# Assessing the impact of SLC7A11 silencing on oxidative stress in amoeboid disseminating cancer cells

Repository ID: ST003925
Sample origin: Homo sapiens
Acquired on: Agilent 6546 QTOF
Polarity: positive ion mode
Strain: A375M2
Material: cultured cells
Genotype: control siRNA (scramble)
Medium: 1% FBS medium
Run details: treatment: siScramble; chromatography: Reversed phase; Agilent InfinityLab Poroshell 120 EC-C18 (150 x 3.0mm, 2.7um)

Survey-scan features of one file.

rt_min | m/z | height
5.96 | 604.791 | 1.1e4
5.96 | 150.056 | 9.2e3
5.98 | 967.061 | 5.1e3
6.01 | 272.160 | 7.1e3
6.04 | 353.341 | 5.8e3
6.04 | 510.826 | 5.2e3
6.08 | 273.051 | 1.6e4
6.09 | 251.069 | 1.3e4
6.09 | 304.886 | 7.4e3
6.09 | 642.739 | 6.7e3
6.11 | 450.810 | 1.1e4
6.11 | 410.818 | 8.7e3
6.11 | 295.033 | 8.4e3
6.13 | 289.016 | 1.6e4
6.13 | 464.980 | 8.1e3
6.14 | 590.806 | 5.2e3
6.16 | 959.962 | 1.0e4
6.16 | 129.138 | 6.8e3
6.23 | 100.963 | 5.1e3
6.24 | 236.909 | 6.9e3
6.26 | 110.008 | 7.7e3
6.26 | 420.856 | 6.4e3
6.28 | 588.824 | 1.3e4
6.28 | 394.852 | 6.2e3
6.34 | 103.054 | 9.2e3
6.34 | 648.753 | 6.0e3
6.36 | 395.991 | 8.1e3
6.36 | 226.044 | 6.1e3
6.36 | 376.906 | 5.6e3
6.38 | 137.079 | 2.5e4
6.38 | 136.083 | 2.0e4
6.38 | 105.044 | 1.2e4
6.38 | 107.049 | 1.2e4
6.39 | 165.063 | 6.7e3
6.41 | 118.065 | 9.6e3
6.43 | 121.064 | 2.0e4
6.43 | 123.052 | 1.3e4
6.43 | 137.059 | 1.1e4
6.44 | 109.064 | 7.7e3
6.46 | 113.071 | 1.1e4
6.46 | 204.062 | 9.9e3
6.46 | 166.058 | 9.2e3
6.48 | 223.068 | 1.4e4
6.48 | 201.087 | 9.1e3
6.58 | 396.885 | 7.5e3
6.59 | 406.944 | 1.2e4
6.59 | 374.916 | 9.5e3
6.59 | 236.910 | 6.2e3
6.59 | 923.008 | 5.1e3
6.61 | 215.016 | 1.1e4
6.61 | 552.855 | 6.3e3
6.61 | 428.926 | 5.3e3
6.64 | 376.905 | 7.3e3
6.64 | 567.929 | 6.7e3
6.66 | 271.212 | 2.4e4
6.66 | 214.927 | 1.8e4
6.66 | 158.968 | 9.3e3
6.68 | 545.948 | 8.7e3
6.71 | 529.983 | 8.5e3
6.73 | 127.072 | 8.6e3
6.74 | 428.036 | 2.3e4
6.74 | 686.095 | 2.2e4
6.74 | 542.067 | 2.0e4
6.74 | 271.126 | 2.0e4
6.74 | 112.050 | 1.7e4
6.74 | 564.048 | 1.6e4
6.74 | 465.206 | 1.6e4
6.74 | 465.983 | 1.5e4
6.74 | 150.055 | 1.3e4
6.74 | 580.014 | 1.1e4
6.74 | 524.056 | 1.0e4
6.74 | 225.084 | 9.2e3
6.74 | 119.035 | 8.9e3
6.74 | 586.029 | 7.5e3
6.74 | 228.084 | 7.2e3
6.74 | 348.069 | 7.2e3
6.74 | 755.978 | 7.0e3
6.74 | 450.015 | 6.6e3
6.74 | 862.060 | 5.9e3
6.74 | 254.185 | 5.2e3
6.76 | 269.110 | 1.9e4
6.76 | 266.111 | 1.5e4
6.76 | 226.068 | 1.3e4
6.76 | 102.127 | 9.3e3
6.78 | 332.944 | 1.5e4
6.78 | 156.981 | 1.1e4
6.78 | 370.891 | 8.9e3
6.78 | 167.996 | 6.8e3
6.78 | 138.970 | 5.1e3
6.79 | 155.081 | 2.4e4
6.79 | 343.960 | 1.6e4
6.79 | 143.081 | 1.4e4
6.79 | 129.102 | 1.3e4
6.79 | 215.102 | 7.6e3
6.79 | 143.117 | 7.2e3
6.79 | 254.112 | 6.9e3
6.79 | 101.070 | 6.8e3
6.79 | 237.084 | 6.8e3
6.79 | 140.002 | 6.6e3
6.79 | 365.941 | 6.1e3
6.79 | 152.032 | 5.8e3
6.79 | 519.923 | 5.4e3
6.79 | 296.122 | 5.2e3
6.81 | 110.060 | 1.6e4
6.81 | 348.122 | 1.3e4
6.83 | 124.075 | 2.0e4
6.83 | 227.121 | 1.1e4
6.83 | 354.925 | 7.8e3
6.84 | 138.066 | 1.0e4
6.84 | 130.057 | 7.6e3
6.84 | 127.058 | 6.6e3
6.84 | 529.990 | 5.3e3
6.86 | 316.087 | 1.8e4
6.86 | 253.079 | 1.3e4
6.86 | 231.097 | 1.2e4
6.86 | 154.084 | 1.1e4
6.88 | 202.180 | 2.1e4
6.88 | 310.078 | 1.4e4
6.88 | 508.011 | 1.2e4
6.88 | 277.079 | 9.2e3
6.88 | 424.101 | 7.8e3
6.88 | 144.065 | 6.6e3
6.88 | 115.075 | 6.0e3
6.88 | 683.977 | 5.9e3
6.88 | 352.015 | 5.8e3
6.88 | 276.095 | 5.7e3
6.89 | 486.033 | 1.6e4
6.91 | 195.112 | 1.0e4
6.91 | 134.099 | 7.7e3
6.91 | 346.024 | 6.7e3
6.93 | 214.154 | 5.8e3
6.94 | 116.089 | 8.8e3
6.94 | 343.233 | 7.7e3
6.96 | 198.087 | 5.5e3
6.98 | 535.987 | 2.1e4
6.98 | 241.154 | 2.0e4
6.98 | 360.023 | 1.3e4
6.98 | 366.040 | 1.1e4
6.98 | 194.044 | 8.3e3
6.98 | 304.065 | 8.1e3
6.98 | 557.968 | 7.8e3
6.98 | 520.010 | 7.1e3
6.98 | 542.003 | 6.9e3
6.98 | 711.950 | 6.0e3
6.98 | 276.071 | 5.5e3
6.98 | 573.933 | 5.1e3
6.99 | 322.076 | 2.3e4
6.99 | 258.115 | 9.3e3
6.99 | 212.055 | 8.3e3
6.99 | 258.061 | 7.0e3
6.99 | 102.055 | 6.0e3
6.99 | 237.134 | 5.8e3
6.99 | 164.081 | 5.8e3
7.01 | 327.079 | 2.3e4
7.01 | 105.044 | 1.8e4
7.01 | 103.054 | 1.8e4
7.01 | 303.106 | 1.7e4
7.01 | 156.076 | 1.7e4
7.01 | 162.066 | 1.2e4
7.01 | 305.097 | 7.8e3
7.01 | 148.060 | 5.9e3
7.01 | 137.045 | 5.6e3
7.01 | 229.118 | 5.5e3
7.01 | 190.107 | 5.4e3
7.03 | 107.049 | 2.6e4
7.03 | 395.991 | 2.1e4
7.03 | 118.065 | 1.7e4
7.03 | 204.063 | 1.6e4
7.03 | 137.059 | 1.6e4
7.03 | 417.972 | 7.5e3
7.03 | 226.045 | 7.5e3
7.03 | 108.080 | 6.3e3
7.03 | 220.028 | 5.4e3
7.04 | 339.202 | 1.1e4
7.06 | 110.975 | 1.1e4
7.06 | 457.189 | 9.6e3
7.06 | 370.890 | 9.0e3
7.06 | 354.926 | 9.0e3
7.06 | 435.207 | 6.5e3
7.06 | 454.320 | 5.1e3
7.08 | 288.075 | 6.9e3
7.08 | 308.063 | 5.8e3
7.09 | 209.100 | 1.9e4
7.09 | 132.109 | 1.1e4
7.09 | 610.807 | 1.1e4
7.09 | 508.012 | 8.2e3
7.09 | 170.049 | 8.1e3
7.09 | 200.076 | 7.6e3
7.09 | 432.236 | 5.8e3
7.09 | 441.164 | 5.4e3
7.11 | 154.083 | 2.2e4
7.11 | 486.033 | 1.7e4
7.11 | 316.087 | 1.4e4
7.11 | 301.143 | 1.3e4
7.11 | 310.077 | 1.2e4
7.11 | 330.034 | 1.1e4
7.11 | 332.024 | 9.3e3
7.11 | 477.105 | 7.0e3
7.11 | 152.056 | 6.7e3
7.11 | 308.065 | 6.3e3
7.11 | 463.118 | 5.6e3
7.11 | 521.975 | 5.4e3
7.13 | 367.994 | 2.5e4
7.13 | 216.054 | 1.8e4
7.13 | 176.065 | 1.6e4
7.13 | 383.960 | 1.1e4
7.13 | 499.088 | 1.1e4
7.13 | 352.016 | 1.0e4
7.13 | 389.975 | 9.9e3
7.13 | 543.955 | 8.7e3
7.13 | 565.938 | 5.5e3
7.13 | 323.125 | 5.4e3
7.13 | 170.057 | 5.2e3
7.13 | 285.165 | 5.2e3
7.14 | 250.093 | 7.2e3
7.14 | 354.006 | 5.8e3
7.16 | 465.317 | 8.9e3
7.16 | 213.085 | 5.9e3
7.16 | 153.065 | 5.4e3
7.18 | 110.071 | 1.9e4
7.18 | 214.927 | 1.4e4
7.18 | 109.063 | 1.3e4
7.18 | 199.071 | 7.1e3
7.18 | 195.075 | 5.3e3
7.19 | 193.097 | 2.4e4
7.19 | 453.317 | 1.6e4
7.19 | 155.081 | 1.3e4
7.19 | 267.105 | 8.9e3
7.19 | 316.113 | 6.1e3
7.21 | 239.102 | 1.6e4
7.21 | 249.134 | 1.3e4
7.23 | 355.143 | 2.2e4
7.23 | 311.153 | 1.1e4
7.23 | 328.197 | 9.6e3
7.23 | 218.148 | 6.1e3
7.24 | 318.965 | 9.5e3
7.24 | 401.213 | 9.4e3
7.26 | 182.057 | 1.6e4
7.26 | 396.896 | 1.2e4
7.26 | 190.107 | 5.7e3
7.28 | 289.077 | 1.2e4
7.28 | 256.165 | 7.6e3
7.28 | 481.003 | 7.2e3
7.28 | 634.986 | 6.8e3
7.28 | 157.097 | 6.5e3
7.29 | 459.023 | 1.6e4
7.29 | 374.916 | 1.1e4
7.29 | 183.112 | 1.1e4
7.33 | 197.989 | 1.1e4
7.33 | 202.063 | 7.1e3
7.33 | 270.059 | 7.1e3
7.33 | 440.861 | 6.2e3
7.34 | 196.125 | 1.8e4
7.34 | 213.123 | 1.8e4
7.34 | 153.102 | 9.6e3
7.34 | 160.022 | 8.1e3
7.36 | 167.081 | 2.1e4
7.36 | 285.082 | 1.7e4
7.36 | 279.072 | 1.3e4
7.36 | 142.086 | 1.2e4
7.36 | 110.060 | 1.2e4
7.38 | 156.065 | 2.5e4
7.38 | 264.114 | 1.6e4
7.38 | 169.133 | 8.2e3
7.38 | 508.999 | 6.8e3
7.38 | 662.979 | 5.8e3
7.43 | 454.181 | 8.7e3
7.43 | 245.123 | 7.7e3
7.43 | 173.078 | 5.1e3
7.44 | 159.065 | 1.1e4
7.46 | 262.164 | 1.4e4
7.46 | 194.103 | 9.6e3
7.49 | 239.966 | 1.1e4
7.49 | 455.028 | 8.8e3
7.49 | 228.923 | 5.8e3
7.51 | 291.037 | 1.8e4
7.51 | 487.017 | 1.8e4
7.51 | 285.021 | 1.5e4
7.51 | 256.100 | 1.2e4
7.51 | 186.058 | 1.0e4
7.51 | 374.916 | 1.0e4
7.51 | 296.121 | 8.7e3
7.51 | 636.947 | 8.5e3
7.51 | 658.927 | 7.7e3
7.51 | 524.967 | 6.2e3
7.53 | 210.095 | 1.7e4
7.53 | 197.989 | 1.2e4
7.53 | 482.965 | 1.2e4
7.53 | 311.054 | 1.1e4
7.53 | 662.981 | 8.4e3
7.53 | 317.071 | 7.5e3
7.53 | 498.931 | 6.0e3
7.53 | 127.072 | 5.9e3
7.53 | 352.111 | 5.9e3
7.54 | 330.128 | 9.2e3
7.54 | 198.962 | 6.2e3
7.56 | 253.115 | 1.3e4
7.56 | 922.009 | 7.6e3
7.58 | 209.127 | 1.4e4
7.58 | 282.892 | 7.6e3
7.58 | 219.112 | 5.6e3
7.58 | 418.869 | 5.4e3
7.59 | 160.075 | 1.8e4
7.61 | 122.096 | 2.3e4
7.61 | 273.030 | 1.0e4
7.61 | 448.984 | 6.8e3
7.61 | 206.047 | 6.6e3
7.63 | 201.078 | 1.4e4
7.64 | 491.123 | 9.9e3
7.64 | 209.101 | 7.3e3
7.64 | 286.175 | 6.0e3
7.66 | 174.877 | 6.0e3
7.68 | 295.125 | 1.1e4
7.68 | 200.091 | 5.7e3
7.68 | 320.851 | 5.5e3
7.68 | 273.143 | 5.3e3
7.69 | 118.086 | 5.2e3
7.71 | 117.931 | 1.4e4
7.71 | 169.097 | 9.2e3
7.71 | 304.887 | 7.5e3
7.73 | 246.934 | 2.0e4
7.73 | 146.972 | 9.8e3
7.73 | 116.089 | 6.4e3
7.73 | 134.099 | 6.1e3
7.74 | 257.066 | 2.0e4
7.74 | 298.870 | 1.7e4
7.74 | 450.810 | 1.1e4
7.74 | 302.891 | 1.0e4
7.74 | 626.771 | 6.3e3
7.74 | 104.950 | 5.2e3
7.76 | 109.943 | 8.5e3
7.76 | 396.885 | 7.9e3
7.76 | 186.112 | 7.3e3
7.76 | 121.050 | 6.5e3
7.76 | 590.803 | 6.1e3
7.76 | 648.751 | 5.4e3
7.76 | 233.890 | 5.4e3
7.78 | 214.927 | 1.8e4
7.78 | 218.054 | 9.1e3
7.78 | 176.979 | 7.0e3
7.78 | 224.886 | 5.7e3
7.78 | 259.060 | 5.6e3
7.78 | 326.868 | 5.1e3
7.79 | 158.968 | 7.9e3
7.79 | 304.886 | 6.2e3
7.81 | 126.936 | 1.1e4
7.81 | 410.818 | 6.6e3
7.81 | 198.073 | 5.5e3
7.81 | 648.759 | 5.2e3
7.84 | 118.947 | 8.3e3
7.84 | 477.008 | 6.5e3
7.86 | 264.144 | 2.4e4
7.88 | 325.186 | 5.8e3
7.91 | 213.123 | 2.3e4
7.91 | 142.086 | 1.8e4
7.91 | 204.033 | 1.5e4
7.91 | 167.081 | 1.5e4
7.91 | 165.031 | 1.4e4
7.91 | 455.028 | 1.4e4
7.91 | 169.133 | 1.2e4
7.91 | 285.081 | 1.1e4
7.91 | 485.357 | 1.0e4
7.91 | 369.111 | 7.6e3
7.91 | 366.007 | 6.5e3
7.91 | 109.004 | 6.3e3
7.91 | 234.061 | 6.1e3
7.91 | 279.072 | 5.6e3
7.93 | 188.067 | 2.5e4
7.93 | 210.049 | 1.8e4
7.93 | 417.943 | 1.0e4
7.93 | 148.075 | 9.2e3
7.93 | 364.018 | 8.7e3
7.93 | 101.038 | 7.9e3
7.93 | 331.164 | 7.7e3
7.93 | 577.939 | 7.6e3
7.93 | 104.049 | 7.5e3
7.93 | 250.037 | 6.5e3
7.93 | 555.959 | 6.1e3
7.94 | 401.977 | 1.8e4
7.94 | 468.279 | 1.1e4
7.94 | 117.057 | 8.4e3
7.94 | 423.960 | 7.3e3
7.94 | 386.000 | 5.7e3
7.94 | 144.065 | 5.4e3
7.94 | 465.164 | 5.2e3
7.96 | 313.222 | 6.7e3
7.98 | 578.364 | 9.7e3
7.98 | 245.185 | 7.6e3
7.98 | 599.921 | 6.2e3
7.98 | 449.222 | 6.2e3
7.99 | 261.089 | 8.7e3
8.03 | 258.073 | 2.5e4
8.03 | 124.075 | 2.4e4
8.03 | 423.143 | 9.9e3
8.03 | 116.034 | 8.2e3
8.03 | 420.039 | 7.4e3
8.03 | 160.096 | 7.0e3
8.03 | 807.933 | 5.2e3
8.04 | 477.174 | 2.3e4
8.04 | 609.990 | 1.6e4
